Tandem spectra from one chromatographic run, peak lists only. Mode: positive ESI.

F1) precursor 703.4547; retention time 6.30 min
194.9818 (999)
195.9850 (36)
299.2466 (30)
405.1971 (34)
419.2106 (40)
509.4532 (174)
510.4583 (63)
531.4357 (33)
703.4536 (133)

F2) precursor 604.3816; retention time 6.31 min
474.2429 (20)
546.3014 (66)
547.3018 (21)
548.3216 (74)
549.3181 (35)
602.3637 (602)
604.3808 (999)

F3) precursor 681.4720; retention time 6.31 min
95.0516 (66)
109.0697 (63)
111.0855 (60)
123.0873 (58)
285.2284 (201)
299.2448 (225)
300.2476 (110)
509.4533 (999)
510.4560 (442)
511.4590 (75)

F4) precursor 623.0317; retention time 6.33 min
331.9424 (132)
393.9633 (245)
413.9701 (177)
415.9667 (154)
455.9824 (216)
475.9887 (252)
477.9851 (376)
540.0038 (999)
558.0148 (337)
623.0317 (871)

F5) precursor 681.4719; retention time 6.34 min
95.0509 (72)
109.0698 (67)
111.0853 (58)
123.0867 (65)
285.2287 (219)
299.2448 (246)
300.2492 (117)
509.4531 (999)
510.4568 (378)
511.4591 (72)

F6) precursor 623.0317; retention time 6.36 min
331.9442 (113)
393.9639 (231)
413.9702 (134)
415.9655 (128)
455.9830 (190)
475.9887 (206)
477.9850 (387)
540.0041 (999)
558.0143 (325)
623.0316 (837)

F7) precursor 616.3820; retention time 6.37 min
393.9621 (86)
413.9712 (53)
415.9656 (44)
455.9838 (50)
475.9924 (62)
477.9844 (118)
540.0045 (270)
558.0131 (106)
560.3177 (104)
616.3823 (999)

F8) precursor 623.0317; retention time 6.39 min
331.9436 (124)
393.9630 (228)
413.9706 (127)
415.9650 (148)
455.9826 (199)
475.9897 (205)
477.9847 (407)
540.0043 (999)
558.0156 (307)
623.0314 (869)

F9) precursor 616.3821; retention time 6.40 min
393.9642 (160)
413.9693 (96)
415.9683 (70)
455.9821 (103)
475.9912 (139)
477.9828 (249)
540.0046 (520)
558.0134 (191)
560.3189 (121)
616.3821 (999)

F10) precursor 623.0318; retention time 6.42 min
331.9421 (102)
393.9631 (208)
413.9701 (153)
415.9663 (133)
455.9812 (197)
475.9895 (215)
477.9852 (372)
540.0036 (999)
558.0162 (285)
623.0316 (932)

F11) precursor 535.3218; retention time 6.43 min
95.0501 (50)
256.2480 (104)
282.2648 (126)
283.2535 (45)
307.1029 (47)
363.1561 (59)
364.1690 (39)
479.2493 (99)
535.3198 (999)

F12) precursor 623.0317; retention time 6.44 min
331.9433 (129)
393.9630 (231)
413.9698 (138)
415.9660 (128)
455.9831 (201)
475.9897 (231)
477.9854 (394)
540.0036 (999)
558.0148 (310)
623.0318 (935)

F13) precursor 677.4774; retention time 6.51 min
95.0515 (63)
97.0673 (44)
123.0875 (41)
137.1044 (39)
285.2293 (132)
299.2457 (509)
300.2479 (78)
509.4532 (999)
510.4562 (185)
659.4649 (48)

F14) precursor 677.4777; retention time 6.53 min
95.0513 (49)
111.0854 (49)
123.0867 (51)
137.1045 (53)
285.2292 (106)
299.2457 (452)
300.2484 (103)
509.4538 (999)
510.4580 (222)
659.4641 (37)

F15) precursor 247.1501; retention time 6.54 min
83.0234 (31)
98.0275 (65)
107.0275 (95)
120.0504 (120)
124.0572 (999)
125.0596 (37)
148.0605 (248)
154.0485 (97)
165.0878 (57)
189.0913 (36)

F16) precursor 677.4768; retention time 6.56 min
95.0514 (59)
109.0693 (58)
123.0876 (51)
137.1047 (47)
285.2275 (104)
299.2453 (433)
300.2500 (99)
509.4531 (999)
510.4579 (206)
659.4661 (45)

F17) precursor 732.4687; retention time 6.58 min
122.0662 (10)
194.9819 (24)
602.3262 (10)
674.3892 (16)
676.4069 (47)
677.4056 (23)
729.4670 (10)
730.4525 (252)
732.4676 (999)

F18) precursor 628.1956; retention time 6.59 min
223.0449 (420)
225.0255 (272)
281.0368 (123)
284.9959 (356)
299.0475 (468)
355.0590 (999)
356.0612 (295)
357.0584 (114)
359.0179 (237)
371.0919 (155)

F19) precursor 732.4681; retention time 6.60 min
105.0380 (8)
194.9815 (14)
602.3265 (10)
620.3431 (11)
674.3941 (15)
676.4050 (61)
677.4085 (21)
730.4521 (246)
732.4680 (999)

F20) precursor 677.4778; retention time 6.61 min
95.0516 (46)
109.0699 (46)
111.0857 (44)
123.0875 (49)
137.1040 (47)
285.2290 (115)
299.2450 (436)
300.2484 (91)
509.4529 (999)
510.4568 (213)

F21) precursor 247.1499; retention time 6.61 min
98.0248 (34)
107.0283 (92)
120.0509 (192)
124.0574 (999)
125.0581 (64)
148.0600 (265)
153.0387 (35)
154.0491 (87)
165.0870 (39)
172.0877 (48)

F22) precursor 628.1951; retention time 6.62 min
223.0441 (654)
225.0236 (361)
284.9961 (465)
285.9958 (168)
299.0494 (518)
355.0595 (999)
356.0591 (366)
357.0572 (202)
371.0952 (237)
625.0385 (269)

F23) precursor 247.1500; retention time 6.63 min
83.0251 (49)
103.0223 (34)
107.0292 (118)
120.0506 (196)
124.0570 (999)
125.0588 (51)
148.0595 (377)
149.0608 (37)
154.0474 (190)
165.0891 (69)

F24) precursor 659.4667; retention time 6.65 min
95.0513 (105)
109.0694 (80)
111.0845 (63)
123.0855 (54)
137.1046 (51)
268.2487 (67)
299.2442 (74)
523.4690 (999)
524.4641 (71)
659.4633 (108)

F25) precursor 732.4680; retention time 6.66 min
194.9811 (215)
279.1443 (30)
557.4506 (29)
674.3890 (74)
675.3956 (51)
676.4020 (51)
677.3999 (36)
729.4621 (35)
730.4536 (933)
732.4686 (999)

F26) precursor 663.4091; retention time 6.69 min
137.1048 (25)
268.2486 (36)
299.2451 (37)
495.4359 (54)
523.4691 (514)
524.4723 (145)
525.4780 (29)
607.3452 (63)
608.3492 (26)
663.4086 (999)

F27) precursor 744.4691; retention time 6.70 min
194.9826 (65)
509.4519 (57)
510.4619 (15)
614.3320 (13)
632.3411 (11)
688.4069 (82)
689.4070 (27)
690.4158 (28)
741.4580 (11)
744.4678 (999)

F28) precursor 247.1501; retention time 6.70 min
83.0249 (47)
107.0279 (101)
120.0506 (129)
124.0575 (999)
125.0595 (38)
148.0607 (198)
154.0476 (102)
165.0896 (77)

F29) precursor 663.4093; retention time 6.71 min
95.0514 (15)
268.2475 (13)
279.1417 (14)
299.2462 (16)
495.4355 (18)
523.4690 (196)
524.4720 (65)
607.3452 (77)
608.3479 (31)
663.4086 (999)

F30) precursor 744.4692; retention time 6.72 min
194.9811 (84)
509.4562 (64)
510.4565 (31)
614.3226 (12)
622.0294 (13)
688.4048 (79)
689.4100 (21)
690.4219 (20)
741.4489 (19)
744.4698 (999)

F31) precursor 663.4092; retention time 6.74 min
268.2492 (12)
279.1423 (28)
299.2459 (13)
495.4366 (19)
523.4696 (162)
524.4740 (50)
525.4738 (13)
607.3430 (83)
608.3492 (28)
663.4086 (999)

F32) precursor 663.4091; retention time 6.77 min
268.2484 (22)
279.1422 (49)
299.2448 (21)
495.4361 (31)
523.4688 (300)
524.4731 (79)
525.4769 (19)
607.3461 (74)
608.3496 (24)
663.4089 (999)

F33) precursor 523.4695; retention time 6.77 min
81.0332 (143)
85.0656 (75)
95.0516 (331)
109.0699 (292)
123.0874 (222)
137.1043 (157)
151.1223 (113)
207.1909 (121)
521.4545 (178)
523.4693 (999)

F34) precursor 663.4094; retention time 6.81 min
95.0515 (60)
109.0689 (56)
268.2489 (52)
299.2458 (82)
495.4365 (123)
523.4694 (999)
524.4730 (295)
525.4781 (70)
607.3441 (55)
663.4082 (600)

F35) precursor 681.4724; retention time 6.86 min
95.0512 (71)
109.0694 (50)
111.0850 (54)
123.0872 (64)
285.2285 (76)
299.2455 (184)
300.2479 (73)
509.4530 (999)
510.4560 (416)
511.4608 (76)

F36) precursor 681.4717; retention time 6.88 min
95.0516 (75)
111.0857 (56)
123.0879 (46)
137.1045 (52)
285.2280 (108)
299.2454 (166)
300.2484 (74)
509.4534 (999)
510.4569 (419)
511.4595 (77)

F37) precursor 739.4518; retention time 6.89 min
194.9812 (85)
198.9532 (739)
216.9659 (78)
299.2485 (68)
423.1824 (220)
475.2484 (53)
497.2195 (62)
509.4528 (133)
523.4701 (64)
739.4506 (999)

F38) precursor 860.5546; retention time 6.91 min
523.4695 (40)
804.4903 (46)
806.5067 (11)
858.5386 (330)
860.5535 (999)

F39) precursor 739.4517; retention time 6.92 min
194.9833 (125)
198.9542 (761)
216.9624 (87)
287.1815 (56)
423.1815 (244)
475.2362 (79)
497.2167 (54)
509.4496 (98)
523.4664 (77)
739.4511 (999)

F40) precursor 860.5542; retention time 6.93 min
194.9839 (14)
523.4688 (25)
739.4570 (16)
802.4723 (11)
804.4899 (27)
805.4980 (15)
858.5362 (335)
860.5544 (999)

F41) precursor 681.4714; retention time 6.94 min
95.0515 (60)
109.0701 (57)
123.0866 (42)
137.1046 (43)
285.2295 (98)
299.2457 (146)
300.2483 (83)
509.4532 (999)
510.4549 (409)
511.4601 (62)

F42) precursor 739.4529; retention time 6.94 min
194.9811 (108)
198.9536 (690)
216.9646 (80)
423.1806 (166)
475.2394 (80)
497.2284 (86)
509.4544 (76)
523.4677 (56)
622.0275 (50)
739.4515 (999)

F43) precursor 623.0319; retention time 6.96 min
331.9435 (135)
393.9632 (233)
413.9705 (144)
415.9650 (129)
455.9823 (190)
475.9891 (226)
477.9850 (391)
540.0038 (999)
558.0143 (331)
623.0314 (860)

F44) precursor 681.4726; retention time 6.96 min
95.0511 (51)
109.0697 (50)
123.0875 (63)
211.1866 (42)
285.2275 (114)
299.2455 (181)
300.2485 (72)
509.4521 (999)
510.4559 (388)
511.4607 (73)

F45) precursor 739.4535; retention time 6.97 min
194.9813 (130)
198.9532 (828)
216.9644 (119)
287.1824 (62)
423.1846 (204)
475.2368 (70)
497.2223 (73)
509.4532 (112)
523.4717 (72)
739.4519 (999)

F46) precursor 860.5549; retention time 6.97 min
194.9828 (63)
415.1682 (47)
523.4714 (177)
524.4757 (74)
725.4461 (64)
739.4548 (77)
857.1913 (51)
858.1804 (98)
858.5377 (790)
860.5557 (999)

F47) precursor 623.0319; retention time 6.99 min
331.9426 (133)
393.9629 (235)
413.9716 (148)
415.9658 (127)
455.9817 (192)
475.9891 (225)
477.9849 (385)
540.0038 (999)
558.0154 (329)
623.0316 (897)

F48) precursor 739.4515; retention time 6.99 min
194.9814 (94)
198.9530 (656)
216.9658 (109)
287.1831 (68)
423.1847 (164)
475.2349 (72)
497.2208 (96)
509.4531 (79)
523.4766 (52)
739.4519 (999)

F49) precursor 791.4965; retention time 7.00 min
194.9829 (8)
198.9531 (8)
299.2467 (7)
523.4707 (24)
725.4333 (7)
735.4302 (51)
736.4377 (27)
737.4379 (8)
739.4673 (7)
791.4953 (999)

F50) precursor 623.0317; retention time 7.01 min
331.9427 (116)
393.9630 (241)
413.9702 (150)
415.9651 (142)
455.9828 (208)
475.9897 (238)
477.9844 (403)
540.0041 (999)
558.0148 (344)
623.0316 (965)

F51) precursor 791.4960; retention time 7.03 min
523.4728 (12)
735.4331 (53)
736.4345 (27)
737.4421 (5)
791.4957 (999)

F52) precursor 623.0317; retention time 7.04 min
331.9425 (126)
393.9629 (242)
413.9707 (141)
415.9657 (159)
455.9820 (199)
475.9908 (215)
477.9853 (425)
540.0037 (999)
558.0147 (326)
623.0317 (955)

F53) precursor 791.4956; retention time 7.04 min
523.4691 (7)
661.3583 (7)
735.4329 (49)
736.4366 (22)
791.4952 (999)

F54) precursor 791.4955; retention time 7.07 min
523.4716 (9)
661.3589 (8)
679.3683 (5)
735.4329 (48)
736.4360 (21)
737.4377 (7)
791.4951 (999)

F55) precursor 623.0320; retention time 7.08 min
331.9437 (122)
393.9630 (236)
413.9709 (144)
415.9655 (112)
455.9826 (206)
475.9894 (207)
477.9847 (383)
540.0033 (999)
558.0145 (313)
623.0311 (871)

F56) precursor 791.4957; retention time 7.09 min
523.4673 (6)
661.3602 (10)
735.4338 (54)
736.4330 (22)
791.4956 (999)

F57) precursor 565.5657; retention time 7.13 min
281.2810 (198)
282.2656 (913)
283.2678 (240)
299.2930 (215)
309.3142 (130)
310.2992 (999)
311.3009 (266)
327.3253 (190)
328.3254 (47)
565.5668 (50)

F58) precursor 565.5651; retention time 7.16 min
281.2807 (187)
282.2653 (981)
283.2688 (264)
299.2919 (237)
300.2960 (59)
309.3138 (185)
310.2979 (999)
311.3000 (295)
327.3273 (216)
328.3313 (55)

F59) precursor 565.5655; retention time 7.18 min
281.2807 (170)
282.2656 (999)
283.2682 (252)
299.2923 (296)
300.2959 (52)
309.3152 (154)
310.2979 (985)
311.3000 (220)
327.3252 (181)
565.5612 (49)

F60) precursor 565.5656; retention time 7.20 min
281.2813 (143)
282.2654 (942)
283.2687 (203)
299.2928 (163)
300.2963 (45)
309.3133 (149)
310.2982 (999)
311.3024 (276)
327.3255 (154)
328.3277 (41)

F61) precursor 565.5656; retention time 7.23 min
281.2816 (193)
282.2654 (999)
283.2682 (263)
299.2924 (187)
300.2973 (51)
309.3138 (158)
310.2986 (970)
311.3022 (262)
327.3258 (144)
565.5655 (57)

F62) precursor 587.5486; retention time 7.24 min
233.1347 (11)
308.2778 (16)
419.1185 (24)
475.1727 (29)
475.9861 (16)
531.2413 (14)
558.0118 (113)
585.4276 (11)
586.0438 (45)
587.5473 (999)

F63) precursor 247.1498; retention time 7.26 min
83.0249 (54)
107.0292 (51)
120.0505 (51)
124.0573 (999)
125.0588 (53)
148.0606 (268)
154.0482 (128)
165.0892 (74)
189.0932 (38)

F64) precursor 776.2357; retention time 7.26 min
223.0448 (313)
225.0265 (135)
284.9954 (265)
299.0488 (452)
355.0600 (999)
356.0612 (337)
357.0585 (237)
359.0179 (423)
371.0910 (317)
429.0821 (220)

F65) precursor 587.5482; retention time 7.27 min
419.1273 (16)
420.1146 (14)
455.9805 (19)
475.1816 (40)
475.9990 (15)
531.2430 (32)
558.0123 (107)
585.4649 (17)
586.0444 (64)
587.5479 (999)

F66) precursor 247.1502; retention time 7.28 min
83.0244 (64)
98.0265 (51)
107.0303 (82)
120.0499 (129)
124.0574 (999)
125.0602 (64)
148.0600 (264)
154.0481 (107)
165.0878 (126)

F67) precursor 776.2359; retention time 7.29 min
223.0455 (281)
284.9954 (225)
299.0499 (565)
355.0599 (999)
356.0619 (408)
357.0583 (224)
359.0196 (398)
360.0192 (166)
371.0929 (337)
429.0822 (189)

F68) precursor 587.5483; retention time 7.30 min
308.2851 (20)
419.1125 (25)
475.1794 (34)
475.9893 (27)
476.1868 (19)
531.2484 (27)
558.0165 (195)
559.0142 (20)
586.0482 (67)
587.5477 (999)

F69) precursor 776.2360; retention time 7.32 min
223.0454 (337)
225.0243 (203)
284.9950 (310)
299.0484 (649)
355.0598 (999)
356.0598 (355)
357.0559 (227)
359.0211 (441)
371.0922 (509)
523.4679 (559)

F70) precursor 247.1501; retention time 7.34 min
107.0285 (73)
120.0496 (100)
124.0575 (999)
148.0609 (217)
149.0635 (44)
154.0480 (47)
165.0897 (74)

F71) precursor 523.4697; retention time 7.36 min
81.0328 (158)
83.0490 (128)
85.0654 (106)
95.0517 (364)
97.0677 (72)
109.0696 (294)
123.0874 (136)
137.1051 (136)
151.1217 (73)
523.4694 (999)

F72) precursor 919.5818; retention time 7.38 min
523.4695 (9)
725.4285 (10)
739.4661 (9)
740.4398 (8)
863.5105 (24)
864.5238 (9)
919.5808 (999)

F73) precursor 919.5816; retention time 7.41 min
198.9510 (11)
523.4667 (14)
739.4606 (16)
741.4467 (10)
863.5220 (37)
864.5170 (15)
916.2130 (12)
919.5814 (999)

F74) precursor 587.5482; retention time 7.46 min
197.0557 (11)
475.9855 (22)
495.9974 (19)
558.0151 (128)
586.0443 (36)
587.5463 (999)

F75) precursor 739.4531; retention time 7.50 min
198.9538 (771)
216.9659 (112)
287.1834 (74)
299.2473 (47)
423.1822 (217)
475.2401 (92)
497.2214 (76)
523.4721 (65)
665.4109 (35)
739.4528 (999)

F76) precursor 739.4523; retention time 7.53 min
198.9536 (863)
216.9660 (128)
287.1836 (70)
299.2471 (33)
423.1829 (191)
424.1845 (40)
475.2383 (81)
497.2224 (115)
523.4681 (81)
739.4523 (999)

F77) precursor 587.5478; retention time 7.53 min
310.2912 (24)
475.9891 (26)
558.0138 (130)
585.4574 (15)
587.5464 (999)

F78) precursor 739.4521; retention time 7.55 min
176.9673 (38)
198.9540 (904)
199.9574 (36)
216.9666 (121)
287.1819 (67)
423.1834 (147)
475.2389 (100)
497.2195 (106)
523.4666 (61)
739.4512 (999)

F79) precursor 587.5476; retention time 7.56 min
437.1936 (14)
455.9807 (28)
475.9917 (21)
558.0150 (135)
585.4296 (18)
586.0386 (30)
587.5471 (999)

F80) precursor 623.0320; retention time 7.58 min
331.9433 (141)
393.9635 (248)
413.9709 (168)
415.9668 (139)
455.9826 (219)
475.9893 (248)
477.9851 (395)
540.0042 (999)
558.0148 (338)
623.0319 (827)

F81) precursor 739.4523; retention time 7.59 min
194.9802 (47)
198.9533 (739)
216.9650 (128)
287.1820 (76)
299.2448 (52)
423.1859 (170)
475.2397 (80)
497.2221 (116)
523.4671 (61)
739.4526 (999)

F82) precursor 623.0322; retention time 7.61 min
331.9425 (120)
393.9626 (206)
413.9698 (142)
415.9654 (144)
455.9827 (186)
475.9892 (215)
477.9853 (373)
540.0034 (999)
558.0145 (332)
623.0318 (907)

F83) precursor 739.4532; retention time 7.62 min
198.9538 (768)
199.9588 (42)
216.9672 (83)
287.1822 (73)
423.1815 (188)
424.1879 (42)
475.2386 (90)
497.2221 (86)
523.4719 (61)
739.4511 (999)

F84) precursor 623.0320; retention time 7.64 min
331.9431 (119)
393.9624 (241)
413.9694 (153)
415.9667 (131)
455.9810 (208)
475.9887 (211)
477.9844 (382)
540.0036 (999)
558.0150 (310)
623.0314 (923)

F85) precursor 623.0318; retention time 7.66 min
331.9420 (117)
393.9626 (204)
413.9705 (138)
415.9652 (173)
455.9830 (212)
475.9890 (231)
477.9844 (420)
540.0037 (999)
558.0166 (308)
623.0315 (969)

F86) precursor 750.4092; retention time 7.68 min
523.4706 (116)
709.3820 (999)
710.3868 (528)
711.3828 (644)
712.3842 (195)

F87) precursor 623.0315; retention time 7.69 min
331.9429 (108)
393.9613 (219)
413.9714 (136)
415.9656 (122)
455.9831 (202)
475.9877 (205)
477.9850 (411)
540.0044 (999)
558.0146 (277)
623.0314 (845)

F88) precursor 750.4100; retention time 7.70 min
523.4649 (63)
709.3831 (999)
710.3860 (536)
711.3831 (543)
712.3833 (182)
713.3878 (34)

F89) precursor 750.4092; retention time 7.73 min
523.4693 (68)
693.3492 (33)
709.3839 (999)
710.3858 (562)
711.3807 (608)
712.3839 (248)
713.3845 (50)

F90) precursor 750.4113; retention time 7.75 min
122.0666 (36)
124.0578 (42)
523.4705 (78)
709.3813 (999)
710.3845 (485)
711.3817 (590)
712.3865 (219)
713.3900 (67)

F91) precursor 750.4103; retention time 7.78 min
523.4682 (55)
709.3824 (999)
710.3859 (480)
711.3829 (493)
712.3859 (196)

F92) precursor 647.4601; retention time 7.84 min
147.0909 (58)
291.1028 (45)
347.1679 (244)
348.1686 (35)
385.2207 (52)
441.2849 (168)
442.2905 (75)
591.3925 (50)
608.4187 (38)
647.4594 (999)

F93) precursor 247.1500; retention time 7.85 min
83.0257 (40)
107.0294 (102)
120.0497 (61)
124.0575 (999)
125.0599 (69)
148.0603 (286)
154.0488 (41)
165.0888 (96)

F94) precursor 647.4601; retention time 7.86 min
147.0904 (80)
189.1421 (42)
291.0997 (123)
347.1663 (230)
385.2225 (35)
403.2328 (34)
441.2881 (216)
442.2901 (96)
608.4180 (83)
647.4588 (999)

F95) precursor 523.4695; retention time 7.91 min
81.0328 (129)
83.0493 (123)
85.0663 (116)
95.0528 (273)
97.0673 (123)
109.0694 (281)
111.0840 (88)
123.0862 (192)
137.1059 (139)
523.4689 (999)

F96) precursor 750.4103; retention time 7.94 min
709.3818 (999)
710.3849 (525)
711.3832 (587)
712.3865 (223)
713.3884 (40)

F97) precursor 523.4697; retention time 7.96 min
81.0329 (179)
85.0655 (106)
95.0519 (318)
109.0693 (263)
110.0738 (94)
111.0853 (103)
123.0881 (205)
137.1059 (150)
207.1890 (89)
523.4689 (999)

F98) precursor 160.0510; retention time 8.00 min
115.0227 (150)
116.0170 (51)
117.0281 (172)
118.0380 (63)
130.0368 (999)
132.0509 (145)
142.0382 (55)
143.0457 (149)
158.0337 (95)
160.0500 (187)

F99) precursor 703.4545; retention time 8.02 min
194.9815 (999)
195.9841 (44)
509.4536 (190)
510.4578 (72)
531.4383 (46)
645.3729 (34)
703.4547 (145)

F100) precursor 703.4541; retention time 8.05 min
176.9713 (35)
194.9818 (999)
195.9858 (46)
509.4543 (232)
510.4545 (69)
703.4534 (104)

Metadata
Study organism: Skin microbe isolates
MS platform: impact HD
Preparation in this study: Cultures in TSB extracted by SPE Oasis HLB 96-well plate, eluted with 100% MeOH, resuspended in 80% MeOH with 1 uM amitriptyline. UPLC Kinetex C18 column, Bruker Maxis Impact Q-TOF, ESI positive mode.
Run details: extract: SPE HLB, 100% MeOH elution; material: culture extract of skin isolate; setting: human skin isolate; medium: TSB
Data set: Human Skin Microbiome Isolates
